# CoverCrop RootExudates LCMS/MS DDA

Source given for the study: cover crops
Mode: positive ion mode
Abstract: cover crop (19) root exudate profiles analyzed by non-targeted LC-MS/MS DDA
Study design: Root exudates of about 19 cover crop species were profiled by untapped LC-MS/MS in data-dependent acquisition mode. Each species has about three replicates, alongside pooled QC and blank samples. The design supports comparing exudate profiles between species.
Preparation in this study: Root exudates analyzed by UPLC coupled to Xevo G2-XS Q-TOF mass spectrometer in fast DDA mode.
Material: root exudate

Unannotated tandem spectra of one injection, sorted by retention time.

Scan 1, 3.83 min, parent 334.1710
mass/charge | Abund
----- | -----
112.1133 | 4
170.0983 | 4
188.1086 | 3
234.1125 | 17
252.1239 | 100
253.1247 | 8
334.1750 | 4

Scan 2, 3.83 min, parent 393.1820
mass/charge | Abund
----- | -----
70.0653 | 11
81.0758 | 10
109.0702 | 9
112.1077 | 10
114.0917 | 16
121.0403 | 22
122.0602 | 19
122.0976 | 10
139.0487 | 12
148.1123 | 10
181.1109 | 12
208.1398 | 12
218.1279 | 11
220.1398 | 10
223.1094 | 12
231.1215 | 9
240.1314 | 21
250.1014 | 11
250.1191 | 46
250.1307 | 46
265.1648 | 18
273.9437 | 10
278.1159 | 26
293.0863 | 14
294.1136 | 100
295.1205 | 15
304.1040 | 9
322.2233 | 15
349.2586 | 13
364.2113 | 11
375.1373 | 11
375.2279 | 19
375.2588 | 12
376.2116 | 19
376.2319 | 18
378.1607 | 12

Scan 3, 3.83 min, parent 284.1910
mass/charge | Abund
----- | -----
81.0692 | 6
83.0878 | 5
95.0857 | 6
97.0664 | 16
112.1125 | 100
113.1143 | 3
113.1212 | 3
115.0753 | 29
123.1184 | 8
167.1257 | 6
184.1313 | 5

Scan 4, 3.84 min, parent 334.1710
mass/charge | Abund
----- | -----
112.1143 | 3
170.0965 | 4
206.1225 | 9
234.1132 | 9
234.1252 | 3
252.1236 | 100
253.1231 | 12
253.1406 | 4
294.1191 | 3
334.1717 | 4

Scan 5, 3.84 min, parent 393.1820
mass/charge | Abund
----- | -----
112.1078 | 31
112.1143 | 33
114.0917 | 39
120.0799 | 27
121.0459 | 21
135.0883 | 36
139.0491 | 31
155.0851 | 25
160.0840 | 22
164.1085 | 36
177.1012 | 27
180.0847 | 24
205.1827 | 27
225.1243 | 27
235.1477 | 59
238.1135 | 21
238.1912 | 25
246.1081 | 24
249.0949 | 28
250.1274 | 87
251.1266 | 43
265.1036 | 22
265.1495 | 30
265.1608 | 46
272.1586 | 23
275.1295 | 23
278.1281 | 29
294.1151 | 100
295.1185 | 65
300.0968 | 54
365.2205 | 33
375.1833 | 36
375.2596 | 29
376.1823 | 27
376.2495 | 27
377.1764 | 25

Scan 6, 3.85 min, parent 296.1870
mass/charge | Abund
----- | -----
83.0902 | 15
109.1024 | 8
112.1107 | 96
112.1173 | 35
114.0937 | 8
125.0940 | 9
129.0992 | 15
131.0861 | 13
135.0804 | 12
139.0758 | 11
142.0941 | 10
145.1049 | 8
149.0789 | 8
158.0591 | 9
178.1216 | 12
178.1408 | 8
179.0755 | 10
181.1105 | 9
198.0889 | 8
208.1106 | 26
209.1013 | 9
219.0358 | 10
222.0897 | 12
234.1292 | 33
236.1099 | 100
237.1126 | 24
238.1196 | 9
238.1336 | 13
239.1428 | 12
254.1156 | 21
278.1138 | 55
278.1835 | 21
278.2161 | 11
279.1154 | 18
279.1706 | 17
296.1877 | 14

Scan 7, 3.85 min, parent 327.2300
mass/charge | Abund
----- | -----
95.0497 | 11
95.0882 | 15
100.1131 | 14
107.0575 | 13
109.1020 | 13
112.1114 | 100
113.1149 | 20
114.0951 | 38
123.0800 | 13
136.1126 | 13
138.0944 | 11
139.0777 | 13
152.1083 | 12
155.0716 | 11
156.1028 | 14
156.1126 | 24
162.0888 | 29
162.1021 | 18
166.1248 | 35
174.1001 | 12
182.1129 | 14
184.1330 | 44
210.1391 | 16
210.1513 | 26
218.1317 | 16
218.1764 | 12
227.1726 | 65
227.1837 | 36
228.1610 | 20
238.1736 | 14
245.1824 | 25
245.1952 | 44
281.1673 | 21
291.2074 | 13
310.2133 | 19
313.1451 | 12

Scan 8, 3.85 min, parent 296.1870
mass/charge | Abund
----- | -----
97.0687 | 5
111.0832 | 11
112.1138 | 100
114.1032 | 7
121.0346 | 7
121.0664 | 7
124.0668 | 8
125.0414 | 6
131.0523 | 5
133.0627 | 6
136.0719 | 7
139.0841 | 9
162.0982 | 10
178.0892 | 8
183.0780 | 6
183.1501 | 6
192.1385 | 5
196.1313 | 7
197.1229 | 7
208.1147 | 5
209.0657 | 7
209.1153 | 8
234.1243 | 23
234.1375 | 5
236.1069 | 30
237.1108 | 15
237.1252 | 5
238.1843 | 11
249.0297 | 8
250.2205 | 6
254.1162 | 7
255.1041 | 10
260.1694 | 8
260.2100 | 7
278.1165 | 30
278.2163 | 18

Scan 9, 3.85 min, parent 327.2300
mass/charge | Abund
----- | -----
100.1105 | 20
107.0924 | 11
109.1043 | 12
111.0453 | 10
112.1118 | 100
112.1189 | 21
113.1179 | 17
114.0946 | 15
135.0823 | 13
136.1138 | 15
148.1263 | 11
166.1233 | 16
166.1321 | 10
174.0971 | 10
177.0185 | 12
184.1361 | 13
192.1439 | 13
202.1347 | 12
209.1694 | 10
210.1486 | 20
215.0919 | 17
227.1716 | 25
236.0743 | 11
240.1741 | 15
243.0561 | 11
245.0961 | 11
246.0959 | 14
268.1938 | 10
281.1650 | 48
282.1588 | 14
282.1700 | 24
298.1819 | 15
307.1269 | 11
310.1485 | 12
310.1946 | 16
327.2255 | 17

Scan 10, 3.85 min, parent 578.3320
mass/charge | Abund
----- | -----
101.0769 | 56
106.0933 | 58
115.0459 | 28
126.0808 | 37
135.0816 | 27
149.0661 | 28
215.1142 | 47
262.1383 | 29
276.2004 | 30
295.1904 | 45
300.1257 | 27
311.1720 | 31
312.1724 | 28
350.2356 | 32
360.2020 | 30
371.2832 | 56
376.1830 | 31
388.2283 | 32
400.2421 | 47
431.2503 | 46
439.1078 | 29
444.2220 | 30
445.1778 | 51
481.2744 | 35
486.2094 | 100
507.2240 | 32
507.3182 | 86
509.5955 | 29
534.2123 | 36
535.2399 | 61
536.3384 | 39
549.1982 | 37
560.3184 | 40
561.2217 | 28
562.3211 | 62
569.2857 | 55

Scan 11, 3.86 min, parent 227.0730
mass/charge | Abund
----- | -----
83.0881 | 23
87.0472 | 9
93.0662 | 12
95.0283 | 26
100.1104 | 10
100.1158 | 13
100.9916 | 22
100.9969 | 12
112.1117 | 29
113.1241 | 11
114.0914 | 16
117.0363 | 34
123.0789 | 11
127.0522 | 10
128.1068 | 13
128.1137 | 9
134.0952 | 12
139.0509 | 59
145.0172 | 100
145.0260 | 47
145.0971 | 12
146.0183 | 10
152.0645 | 14
154.0547 | 11
161.0628 | 29
169.0660 | 12
182.0448 | 10
182.0678 | 10
182.1037 | 9
183.0762 | 19
183.0978 | 11
187.1280 | 11
189.0398 | 60
189.0494 | 60
212.1115 | 17
227.0755 | 10

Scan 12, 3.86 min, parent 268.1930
mass/charge | Abund
----- | -----
83.0878 | 13
99.0138 | 5
100.1096 | 4
107.0846 | 4
109.0353 | 4
109.0693 | 6
110.0973 | 10
112.0527 | 5
112.1135 | 100
113.1120 | 5
113.1191 | 6
122.0990 | 5
122.1071 | 6
123.0823 | 12
124.0498 | 4
125.0913 | 4
125.0980 | 12
126.0908 | 4
126.1274 | 30
126.1369 | 4
139.1101 | 22
152.1418 | 4
168.1395 | 21
169.0949 | 4
186.1464 | 4
196.1127 | 4
207.1062 | 5
208.0989 | 4
210.1840 | 8
222.1185 | 4
222.1279 | 6
232.2189 | 4
250.1245 | 5
250.2166 | 41
250.2275 | 12
251.2205 | 8

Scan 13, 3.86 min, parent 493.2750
mass/charge | Abund
----- | -----
379.2678 | 100
380.2715 | 15

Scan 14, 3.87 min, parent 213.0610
mass/charge | Abund
----- | -----
77.0385 | 10
91.0550 | 33
107.0477 | 17
115.0553 | 37
127.0588 | 11
128.0649 | 44
128.0729 | 8
129.0692 | 49
131.0479 | 12
131.0745 | 11
141.0712 | 25
142.0766 | 40
142.0827 | 14
143.0830 | 15
144.0580 | 27
145.0680 | 16
151.0505 | 12
152.0619 | 100
153.0639 | 9
153.0734 | 20
157.0682 | 49
157.1029 | 14
165.0708 | 85
166.0757 | 24
167.0817 | 15
167.0887 | 22
168.0868 | 13
169.0611 | 15
169.0701 | 27
170.0754 | 56
177.0686 | 8
180.0632 | 9
181.0623 | 12
195.0787 | 16
197.0610 | 13
198.0725 | 27

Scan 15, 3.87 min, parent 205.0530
mass/charge | Abund
----- | -----
77.0338 | 8
77.0413 | 12
91.0518 | 15
96.0848 | 8
105.0707 | 25
106.0639 | 45
107.0468 | 27
107.0523 | 92
107.0883 | 11
109.0702 | 9
115.0500 | 14
115.0584 | 9
116.0671 | 9
118.0717 | 13
118.0768 | 8
119.0909 | 8
120.0875 | 9
122.0933 | 7
123.0936 | 100
124.0733 | 20
124.0802 | 14
127.0583 | 10
129.0672 | 8
131.0441 | 15
131.0505 | 10
131.0828 | 23
135.1143 | 7
139.0539 | 10
144.0541 | 9
145.1067 | 9
146.0959 | 23
159.1123 | 9
176.1254 | 8
178.0937 | 12
187.0907 | 7
187.1165 | 7

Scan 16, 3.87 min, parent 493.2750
mass/charge | Abund
----- | -----
112.1127 | 3
130.0470 | 4
207.1131 | 3
216.1046 | 4
221.1478 | 5
293.1791 | 5
309.1687 | 4
340.1078 | 4
379.2678 | 100
379.2973 | 3
380.2712 | 6
396.2379 | 3
440.2963 | 3
475.2126 | 4

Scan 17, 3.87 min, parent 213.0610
mass/charge | Abund
----- | -----
79.0551 | 10
91.0520 | 10
91.0565 | 17
95.0485 | 10
107.0486 | 18
114.0925 | 11
115.0569 | 11
127.0558 | 14
128.0583 | 32
129.0695 | 61
131.0670 | 46
141.0714 | 45
142.0792 | 78
144.0552 | 11
145.0664 | 12
151.0522 | 12
152.0621 | 100
152.0732 | 31
153.0738 | 29
157.0649 | 35
158.0640 | 11
165.0664 | 47
165.0753 | 20
166.0782 | 25
167.0835 | 20
167.0919 | 27
169.0637 | 17
169.0731 | 23
170.0740 | 50
176.0694 | 20
181.0698 | 12
195.0802 | 14
197.0604 | 18
198.0628 | 21
198.0746 | 11
199.1012 | 15

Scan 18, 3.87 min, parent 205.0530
mass/charge | Abund
----- | -----
77.0441 | 8
91.0561 | 14
103.0548 | 17
105.0662 | 6
105.0733 | 15
106.0655 | 25
107.0534 | 7
107.0718 | 11
115.0568 | 13
117.0733 | 12
118.0829 | 7
119.0947 | 7
120.0847 | 13
122.0993 | 9
123.0919 | 100
124.0753 | 26
128.0641 | 8
129.0687 | 10
131.0479 | 7
131.0739 | 10
131.0833 | 10
133.1079 | 10
141.0730 | 8
141.0829 | 17
144.0646 | 12
145.0841 | 8
145.1099 | 7
146.0975 | 6
149.1080 | 6
159.0750 | 10
159.0858 | 8
159.1013 | 7
160.0898 | 7
160.1167 | 8
169.0706 | 7
177.0985 | 7

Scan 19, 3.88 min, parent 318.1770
mass/charge | Abund
----- | -----
108.0812 | 11
148.1139 | 6
190.1239 | 5
236.1281 | 100
237.1283 | 7
237.1400 | 4

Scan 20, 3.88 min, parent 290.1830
mass/charge | Abund
----- | -----
82.0283 | 7
91.0527 | 5
99.0478 | 15
109.0419 | 12
109.0480 | 6
110.0624 | 7
110.0967 | 13
111.0562 | 7
112.1186 | 9
114.0897 | 9
121.1052 | 7
123.0835 | 14
131.0893 | 14
133.1062 | 6
146.0977 | 10
159.1102 | 6
164.1077 | 61
172.1182 | 7
174.0638 | 6
186.1295 | 8
189.0955 | 6
190.0830 | 16
190.0962 | 7
190.1217 | 16
191.1187 | 100
192.1038 | 8
192.1212 | 8
192.1343 | 7
193.1174 | 6
193.1364 | 8
198.1487 | 6
208.0992 | 7
208.1292 | 17
208.1408 | 18
272.1628 | 8
290.1816 | 7

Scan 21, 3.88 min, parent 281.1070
mass/charge | Abund
----- | -----
81.0736 | 22
83.0908 | 24
91.0578 | 39
105.0695 | 22
109.0608 | 20
109.0667 | 35
109.1032 | 19
112.1098 | 100
112.1157 | 77
113.0608 | 19
119.0833 | 34
121.1053 | 67
122.0969 | 23
123.0800 | 40
123.0875 | 48
134.1012 | 40
137.0939 | 21
137.1068 | 24
147.0838 | 22
148.1166 | 22
149.0968 | 30
153.1037 | 19
164.1113 | 22
165.0934 | 37
166.1295 | 22
182.1010 | 21
183.1022 | 36
184.1050 | 25
193.1280 | 30
199.1160 | 20
200.0761 | 27
200.1103 | 19
200.1234 | 18
201.1039 | 20
222.0551 | 22
264.1953 | 31

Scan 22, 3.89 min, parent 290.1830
mass/charge | Abund
----- | -----
83.0836 | 9
91.0592 | 10
93.0796 | 7
99.0409 | 8
99.0507 | 7
102.0636 | 10
109.0417 | 25
109.0750 | 10
112.1142 | 10
114.0901 | 8
121.0662 | 10
122.0952 | 12
122.1020 | 8
123.0799 | 10
125.0835 | 10
131.0815 | 9
146.0941 | 12
148.1121 | 12
150.0883 | 27
158.0997 | 8
164.1096 | 94
172.1146 | 21
190.1217 | 18
191.1181 | 100
192.1363 | 10
192.1704 | 9
208.1050 | 8
208.1335 | 54
209.0898 | 14
209.1043 | 8
209.1264 | 7
233.1686 | 8
272.1684 | 11
272.2048 | 16
273.1980 | 11
290.1861 | 17

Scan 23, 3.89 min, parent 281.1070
mass/charge | Abund
----- | -----
83.0841 | 18
83.0898 | 30
93.0715 | 15
108.0818 | 28
109.0652 | 18
110.0728 | 20
111.0804 | 38
112.1103 | 100
112.1164 | 54
113.0624 | 25
119.0843 | 17
121.0875 | 17
123.0811 | 30
123.1009 | 25
123.1190 | 17
124.1135 | 24
126.1295 | 16
134.0694 | 21
134.0971 | 22
137.0983 | 32
140.1070 | 26
149.0937 | 16
153.0990 | 47
164.1081 | 27
181.0987 | 20
181.1374 | 18
182.1196 | 34
184.0695 | 15
193.1390 | 17
199.1458 | 18
200.0706 | 22
200.1276 | 17
201.1055 | 17
235.1889 | 16
236.1529 | 22
264.1963 | 30

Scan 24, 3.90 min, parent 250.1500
mass/charge | Abund
----- | -----
107.0737 | 15
108.0826 | 4
109.0753 | 6
110.0606 | 6
110.0997 | 6
121.0899 | 7
122.0965 | 78
123.0816 | 4
123.0953 | 20
134.0986 | 3
135.1096 | 3
148.1152 | 3
151.0873 | 18
168.1024 | 100
168.1366 | 5
169.0956 | 9
169.1061 | 6
204.1759 | 8
232.1709 | 4

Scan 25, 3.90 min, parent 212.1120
mass/charge | Abund
----- | -----
128.0621 | 4
130.0645 | 100
131.0681 | 7
131.0753 | 3
196.1123 | 15
198.0715 | 3

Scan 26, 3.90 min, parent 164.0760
mass/charge | Abund
----- | -----
77.0379 | 5
79.0544 | 19
80.0620 | 4
82.0179 | 5
91.0544 | 15
91.0594 | 5
93.0572 | 6
93.0725 | 4
106.0656 | 35
106.0736 | 6
107.0722 | 19
108.0677 | 4
116.0531 | 3
118.0642 | 9
119.0507 | 4
120.0452 | 4
120.0814 | 59
121.0896 | 100
122.0963 | 95
122.1045 | 18
123.0770 | 4
123.0999 | 7
130.0667 | 11
131.0744 | 4
146.0986 | 6
164.0731 | 5

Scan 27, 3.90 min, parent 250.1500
mass/charge | Abund
----- | -----
96.0863 | 3
105.0695 | 4
106.0659 | 3
107.0502 | 4
107.0746 | 12
109.0762 | 19
109.0821 | 5
110.0584 | 4
110.0661 | 7
110.0952 | 9
114.1000 | 4
121.0888 | 5
122.0964 | 100
123.0837 | 17
123.0985 | 13
134.0961 | 5
135.1055 | 7
148.1117 | 5
151.0865 | 34
168.1018 | 100
168.1389 | 12
169.0950 | 6
169.1045 | 14
204.1737 | 7
204.1841 | 6
232.1734 | 7
233.1649 | 3

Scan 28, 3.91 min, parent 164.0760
mass/charge | Abund
----- | -----
77.0375 | 5
77.0451 | 4
79.0527 | 6
79.0570 | 17
91.0226 | 3
91.0536 | 11
93.0549 | 4
93.0642 | 4
105.0723 | 5
106.0652 | 20
106.0715 | 18
107.0723 | 10
117.0711 | 3
119.0891 | 8
120.0809 | 59
121.0881 | 100
122.0908 | 25
122.0974 | 95
123.0876 | 3
123.1023 | 3
132.0619 | 4
146.1017 | 9

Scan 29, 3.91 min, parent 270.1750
mass/charge | Abund
----- | -----
67.0501 | 5
67.0555 | 14
79.0517 | 4
79.0557 | 8
83.0851 | 6
84.0500 | 4
91.0577 | 4
95.0868 | 4
107.0874 | 8
109.1018 | 100
110.1036 | 5
113.1008 | 3
124.1145 | 16
125.0975 | 15
134.0924 | 4
135.0839 | 4
152.1072 | 29
153.0904 | 23
154.0912 | 3
170.1177 | 47
171.1203 | 4
188.0714 | 4
188.1279 | 4

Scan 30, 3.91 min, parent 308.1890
mass/charge | Abund
----- | -----
75.0488 | 5
91.0645 | 4
93.0700 | 4
94.0666 | 4
98.0967 | 4
108.0806 | 18
110.0966 | 91
110.1030 | 20
111.0994 | 6
112.1101 | 6
112.1177 | 5
118.0619 | 3
118.0709 | 4
121.0986 | 5
122.0984 | 6
123.0836 | 14
135.0786 | 4
139.0771 | 5
146.0571 | 4
146.0625 | 9
147.1244 | 4
158.0803 | 4
168.1064 | 5
180.1065 | 6
190.1574 | 6
190.1669 | 6
190.1738 | 4
192.1769 | 100
193.1774 | 6
208.1290 | 4
209.1237 | 8
209.1427 | 8
226.1483 | 10
248.1604 | 4
273.1679 | 5
291.2207 | 4

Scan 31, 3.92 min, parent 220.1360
mass/charge | Abund
----- | -----
93.0427 | 4
99.0803 | 15
108.0693 | 4
112.0732 | 5
118.0741 | 4
121.0395 | 40
121.0479 | 17
121.0906 | 15
121.0981 | 4
122.0972 | 100
131.0677 | 6
133.0791 | 6
134.0965 | 10
134.1028 | 6
135.1071 | 5
139.0490 | 19
139.0559 | 8
139.0922 | 11
142.0851 | 5
144.0951 | 5
146.0928 | 8
148.1095 | 6
159.1053 | 9
159.1176 | 4
160.0898 | 6
160.1064 | 18
160.1147 | 10
161.1001 | 6
161.1268 | 4
162.1321 | 6
172.1128 | 5
174.1263 | 5
175.1224 | 28
190.1542 | 6
192.0925 | 5
206.0862 | 6

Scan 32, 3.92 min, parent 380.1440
mass/charge | Abund
----- | -----
70.0689 | 12
86.0623 | 26
96.0468 | 26
112.1120 | 100
114.0546 | 62
121.0407 | 16
132.0673 | 43
135.0772 | 13
138.0701 | 11
149.0232 | 64
149.0344 | 11
166.1251 | 40
169.1473 | 12
178.1196 | 25
184.1356 | 16
190.1595 | 12
192.1743 | 30
196.1326 | 29
201.0976 | 12
211.0762 | 14
214.1429 | 46
216.1416 | 11
218.9995 | 13
222.1214 | 11
229.0857 | 26
235.1499 | 17
282.1839 | 12
287.1208 | 18
318.1435 | 20
323.2027 | 12
362.1544 | 55
362.1663 | 84
362.1833 | 23
362.2303 | 12
363.1607 | 21
363.2389 | 14

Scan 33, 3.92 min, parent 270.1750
mass/charge | Abund
----- | -----
67.0550 | 13
79.0560 | 7
81.0705 | 3
83.0848 | 5
95.0883 | 6
107.0861 | 7
109.1018 | 100
110.1059 | 3
111.0827 | 4
124.1111 | 10
124.1194 | 5
125.0967 | 8
134.0904 | 4
152.1074 | 26
153.0900 | 19
153.1004 | 5
170.1182 | 37
188.1270 | 4

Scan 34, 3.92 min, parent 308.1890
mass/charge | Abund
----- | -----
91.0544 | 4
93.0683 | 6
108.0789 | 13
108.0886 | 3
110.0975 | 83
112.1121 | 9
113.1191 | 3
117.0575 | 6
122.0956 | 15
123.0877 | 4
144.0808 | 5
146.0599 | 21
148.1126 | 6
164.1106 | 3
188.0723 | 4
190.1584 | 8
191.1142 | 4
191.1669 | 5
192.1762 | 100
193.1752 | 9
193.1887 | 3
202.1619 | 3
207.1571 | 4
208.1363 | 6
222.1440 | 5
225.1240 | 5
226.1417 | 4
227.1404 | 4
244.1733 | 6
290.1741 | 5
308.1917 | 5

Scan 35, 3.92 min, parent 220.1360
mass/charge | Abund
----- | -----
78.0341 | 12
79.0531 | 17
91.0543 | 21
93.0692 | 22
95.0622 | 12
97.0463 | 17
99.0828 | 20
105.0684 | 24
106.0651 | 19
121.0384 | 88
121.0480 | 55
121.0894 | 29
121.1037 | 19
122.0976 | 100
123.0427 | 10
125.1091 | 12
132.0849 | 16
134.0888 | 13
134.0965 | 19
134.1051 | 11
139.0083 | 13
139.0522 | 80
139.1060 | 11
145.0896 | 28
146.1022 | 13
158.1009 | 22
160.1122 | 29
162.0921 | 11
172.1165 | 18
175.1277 | 34
175.1362 | 18
178.0879 | 11
186.1356 | 10
187.0638 | 10
203.1279 | 11
220.1384 | 9

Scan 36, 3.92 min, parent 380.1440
mass/charge | Abund
----- | -----
95.0903 | 11
96.0467 | 25
108.0863 | 10
112.1133 | 49
114.0542 | 62
114.0635 | 15
114.0927 | 10
132.0653 | 36
133.0751 | 22
148.1092 | 10
149.0233 | 100
149.0959 | 10
166.1187 | 19
176.0436 | 10
177.0950 | 12
178.1217 | 12
179.1105 | 21
189.0717 | 9
192.1730 | 15
196.1339 | 35
211.0757 | 12
214.1438 | 55
221.0503 | 11
222.1930 | 13
229.0820 | 12
229.1064 | 10
231.1339 | 12
280.1657 | 18
299.1089 | 14
362.1575 | 79
362.1717 | 54
362.1905 | 15
362.2288 | 15
362.2464 | 9
362.2782 | 16
363.2340 | 12

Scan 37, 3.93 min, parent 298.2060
mass/charge | Abund
----- | -----
83.0851 | 3
112.1123 | 100
113.1136 | 4
114.0926 | 15
181.0687 | 9
216.0659 | 23

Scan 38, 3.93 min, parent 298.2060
mass/charge | Abund
----- | -----
83.0847 | 3
112.1122 | 100
113.1169 | 7
114.0919 | 22
170.0611 | 6
181.0688 | 8
216.0663 | 32
217.0712 | 4

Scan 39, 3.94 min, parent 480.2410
mass/charge | Abund
----- | -----
112.1149 | 9
114.0897 | 5
121.0425 | 4
130.0591 | 4
136.0762 | 3
137.1043 | 6
154.0499 | 4
206.1228 | 4
214.0996 | 4
265.1597 | 4
267.1434 | 4
267.1842 | 3
283.1678 | 3
288.1298 | 3
306.1199 | 5
309.1220 | 4
310.1238 | 4
331.1721 | 4
352.2149 | 8
352.2260 | 4
353.2036 | 6
366.2314 | 3
367.2473 | 3
374.1619 | 3
413.7014 | 4
414.1895 | 4
422.2056 | 3
439.3341 | 4
462.1907 | 3
462.2184 | 6
462.2430 | 8
462.2690 | 4
462.2877 | 5
463.2487 | 6
463.2718 | 3
480.2420 | 100

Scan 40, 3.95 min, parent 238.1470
mass/charge | Abund
----- | -----
79.0542 | 17
83.0629 | 14
91.0525 | 10
96.0830 | 86
97.0673 | 14
105.0702 | 11
107.0448 | 11
109.0631 | 31
110.0686 | 38
110.0973 | 18
112.0758 | 14
122.0712 | 48
134.1032 | 12
136.0834 | 12
138.0932 | 100
139.0729 | 16
139.0810 | 18
145.0890 | 63
148.1137 | 9
150.1015 | 12
150.1266 | 10
156.1002 | 39
156.1066 | 14
157.1354 | 10
162.0930 | 15
165.0701 | 10
168.0810 | 11
192.0974 | 12
192.1524 | 40
210.1318 | 11
220.1320 | 12
220.1424 | 39
220.1519 | 16
220.1697 | 19
221.1326 | 18
221.1650 | 16
